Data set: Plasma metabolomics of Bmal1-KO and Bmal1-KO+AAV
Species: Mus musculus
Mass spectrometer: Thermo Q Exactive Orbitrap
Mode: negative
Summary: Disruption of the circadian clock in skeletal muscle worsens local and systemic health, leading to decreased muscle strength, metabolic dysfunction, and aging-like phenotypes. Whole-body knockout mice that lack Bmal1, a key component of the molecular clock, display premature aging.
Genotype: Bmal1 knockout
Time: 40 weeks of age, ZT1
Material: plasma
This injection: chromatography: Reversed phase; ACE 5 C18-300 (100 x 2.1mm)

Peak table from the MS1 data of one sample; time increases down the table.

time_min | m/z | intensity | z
0.73 | 440.671 | 3.9e5 | -
0.73 | 684.439 | 3.8e5 | -
0.73 | 536.574 | 3.8e5 | -
0.73 | 394.649 | 3.7e5 | -
0.73 | 512.564 | 3.5e5 | -
0.73 | 388.704 | 3.0e5 | -
0.73 | 622.535 | 2.8e5 | -
0.73 | 156.877 | 2.6e5 | -
0.73 | 710.445 | 2.6e5 | -
0.73 | 858.315 | 2.4e5 | -
0.73 | 888.259 | 2.4e5 | -
0.73 | 726.420 | 2.4e5 | -
0.73 | 872.291 | 2.2e5 | -
0.73 | 630.476 | 2.2e5 | -
0.73 | 336.691 | 2.2e5 | -
0.73 | 654.435 | 2.1e5 | -
0.73 | 580.553 | 2.1e5 | -
0.73 | 528.538 | 2.1e5 | -
0.73 | 904.241 | 2.0e5 | -
0.73 | 868.344 | 1.9e5 | -
0.73 | 588.539 | 1.8e5 | -
0.73 | 454.605 | 1.7e5 | -
0.73 | 752.426 | 1.7e5 | -
0.73 | 768.404 | 1.7e5 | -
0.73 | 556.587 | 1.6e5 | -
0.73 | 490.643 | 1.6e5 | -
0.73 | 586.496 | 1.6e5 | -
0.73 | 674.497 | 1.5e5 | -
0.73 | 696.464 | 1.3e5 | -
0.73 | 784.377 | 1.2e5 | -
0.73 | 750.430 | 1.2e5 | -
0.73 | 640.507 | 1.2e5 | -
0.73 | 626.483 | 8.2e5 | -
0.73 | 624.486 | 7.6e5 | -
0.73 | 230.810 | 7.5e5 | -
0.73 | 506.571 | 7.3e5 | -
0.73 | 640.459 | 7.2e5 | -
0.73 | 642.457 | 6.4e5 | -
0.73 | 378.675 | 6.1e5 | -
0.73 | 392.652 | 5.5e5 | -
0.73 | 334.693 | 5.4e5 | -
0.73 | 524.543 | 5.1e5 | -
0.73 | 622.488 | 4.8e5 | -
0.73 | 526.630 | 4.1e5 | -
0.73 | 290.766 | 4.1e5 | -
0.73 | 666.465 | 4.0e5 | -
0.73 | 658.431 | 3.8e5 | -
0.73 | 648.491 | 3.2e5 | -
0.73 | 488.601 | 3.1e5 | -
0.73 | 908.235 | 3.0e5 | -
0.73 | 906.234 | 2.8e5 | -
0.73 | 450.700 | 2.8e5 | -
0.73 | 388.658 | 2.8e5 | -
0.73 | 456.647 | 2.7e5 | -
0.73 | 514.604 | 2.5e5 | -
0.73 | 504.575 | 2.4e5 | -
0.73 | 708.449 | 2.3e5 | -
0.73 | 724.424 | 2.2e5 | -
0.73 | 900.295 | 2.0e5 | -
0.73 | 716.389 | 1.9e5 | -
0.73 | 918.269 | 1.7e5 | -
0.73 | 776.345 | 1.7e5 | -
0.73 | 886.314 | 1.5e5 | -
0.73 | 468.581 | 1.4e5 | -
0.73 | 406.628 | 1.3e5 | -
0.73 | 674.404 | 1.2e5 | -
0.73 | 260.761 | 7.8e5 | -
0.73 | 332.696 | 5.8e5 | -
0.73 | 458.644 | 5.7e5 | -
0.73 | 246.784 | 5.1e5 | -
0.73 | 520.596 | 4.9e5 | -
0.73 | 522.546 | 3.9e5 | -
0.73 | 330.699 | 3.5e5 | -
0.73 | 656.432 | 3.2e5 | -
0.73 | 660.429 | 2.8e5 | -
0.73 | 322.714 | 2.7e5 | -
0.73 | 172.022 | 2.5e5 | -
0.73 | 902.298 | 2.5e5 | -
0.73 | 262.758 | 2.4e5 | -
0.73 | 522.593 | 2.1e5 | -
0.73 | 670.460 | 2.1e5 | -
0.73 | 646.451 | 2.0e5 | -
0.73 | 664.466 | 2.0e5 | -
0.73 | 720.475 | 1.8e5 | -
0.73 | 916.268 | 1.8e5 | -
0.73 | 932.241 | 1.6e5 | -
0.73 | 600.473 | 1.5e5 | -
0.73 | 714.391 | 1.4e5 | -
0.73 | 766.405 | 1.2e5 | -
0.73 | 636.464 | 1.2e5 | -
0.74 | 176.889 | 7.4e5 | -
0.74 | 386.707 | 6.8e5 | -
0.74 | 516.601 | 6.5e5 | -
0.74 | 394.738 | 5.4e5 | -
0.74 | 382.712 | 5.3e5 | -
0.74 | 452.697 | 5.0e5 | -
0.74 | 652.487 | 4.7e5 | -
0.74 | 528.628 | 4.0e5 | -
0.74 | 454.695 | 3.7e5 | -
0.74 | 668.463 | 3.7e5 | -
0.74 | 330.745 | 3.6e5 | -
0.74 | 526.541 | 3.2e5 | -
0.74 | 646.541 | 3.2e5 | -
0.74 | 392.741 | 3.2e5 | -
0.74 | 582.502 | 3.1e5 | -
0.74 | 642.545 | 2.9e5 | -
0.74 | 654.484 | 2.8e5 | -
0.74 | 161.994 | 2.5e5 | -
0.74 | 662.518 | 2.5e5 | -
0.74 | 524.633 | 2.3e5 | -
0.74 | 658.522 | 2.1e5 | -
0.74 | 598.475 | 1.8e5 | -
0.74 | 464.587 | 1.8e5 | -
0.74 | 718.478 | 1.7e5 | -
0.74 | 924.209 | 1.7e5 | -
0.74 | 540.517 | 1.6e5 | -
0.74 | 728.416 | 1.6e5 | -
0.74 | 548.600 | 1.2e5 | -
0.74 | 254.816 | 6.4e5 | -
0.74 | 336.781 | 4.2e5 | -
0.74 | 114.894 | 3.8e5 | -
0.74 | 334.783 | 3.5e5 | -
0.74 | 660.519 | 3.2e5 | -
0.74 | 396.736 | 3.1e5 | -
0.74 | 584.498 | 2.9e5 | -
0.74 | 398.691 | 2.6e5 | -
0.74 | 718.386 | 1.9e5 | -
0.74 | 122.926 | 1.6e5 | -
0.74 | 800.355 | 1.5e5 | -
0.74 | 934.238 | 1.4e5 | -
0.74 | 648.540 | 1.4e5 | -
0.74 | 668.551 | 1.3e5 | -
0.74 | 498.587 | 1.3e5 | -
0.74 | 444.754 | 1.3e5 | -
0.74 | 142.012 | 1.2e5 | -
0.74 | 520.549 | 1.3e5 | -
0.75 | 156.028 | 5.8e5 | -
0.75 | 213.049 | 3.5e5 | -
0.75 | 192.863 | 2.0e5 | -
0.75 | 922.214 | 1.8e5 | -
0.75 | 85.029 | 6.4e5 | -
0.75 | 104.035 | 5.3e5 | -
0.75 | 125.024 | 5.1e5 | -
0.75 | 564.530 | 4.6e5 | -
0.75 | 890.261 | 3.5e5 | -
0.75 | 466.584 | 2.3e5 | -
0.75 | 194.860 | 2.0e5 | -
0.75 | 79.956 | 1.9e5 | -
0.75 | 896.256 | 1.2e5 | -
0.75 | 490.598 | 8.3e5 | -
0.75 | 474.623 | 7.4e5 | -
0.75 | 550.553 | 6.6e5 | -
0.75 | 548.555 | 5.9e5 | -
0.75 | 568.524 | 5.5e5 | -
0.75 | 334.125 | 4.5e5 | -
0.75 | 452.608 | 4.1e5 | -
0.75 | 131.046 | 4.1e5 | -
0.75 | 496.590 | 3.9e5 | -
0.75 | 700.414 | 3.6e5 | -
0.75 | 892.262 | 3.5e5 | -
0.75 | 570.521 | 3.5e5 | -
0.75 | 874.288 | 3.3e5 | -
0.75 | 758.371 | 2.8e5 | -
0.75 | 888.267 | 2.7e5 | -
0.75 | 772.349 | 2.3e5 | -
0.75 | 862.312 | 2.2e5 | -
0.75 | 910.234 | 2.1e5 | -
0.75 | 125.006 | 2.0e5 | -
0.75 | 702.412 | 1.7e5 | -
0.76 | 436.634 | 8.2e5 | -
0.76 | 494.592 | 8.0e5 | -
0.76 | 212.020 | 7.7e5 | -
0.76 | 478.618 | 6.6e5 | -
0.76 | 372.683 | 6.3e5 | -
0.76 | 450.610 | 6.3e5 | -
0.76 | 566.527 | 6.2e5 | -
0.76 | 552.549 | 6.1e5 | -
0.76 | 214.700 | 6.1e5 | -
0.76 | 534.577 | 5.8e5 | -
0.76 | 448.613 | 5.7e5 | -
0.76 | 215.358 | 5.7e5 | -
0.76 | 430.642 | 4.7e5 | -
0.76 | 272.991 | 4.6e5 | -
0.76 | 480.616 | 4.0e5 | -
0.76 | 458.650 | 3.8e5 | -
0.76 | 218.993 | 3.7e5 | -
0.76 | 505.704 | 3.4e5 | -
0.76 | 682.442 | 3.3e5 | -
0.76 | 894.258 | 3.3e5 | -
0.76 | 507.699 | 3.1e5 | -
0.76 | 162.839 | 3.0e5 | -
0.76 | 462.645 | 3.0e5 | -
0.76 | 698.416 | 2.9e5 | -
0.76 | 438.631 | 2.9e5 | -
0.76 | 744.396 | 2.9e5 | -
0.76 | 686.436 | 2.7e5 | -
0.76 | 742.397 | 2.7e5 | -
0.76 | 472.626 | 2.7e5 | -
0.76 | 756.375 | 2.6e5 | -
0.76 | 445.748 | 2.5e5 | -
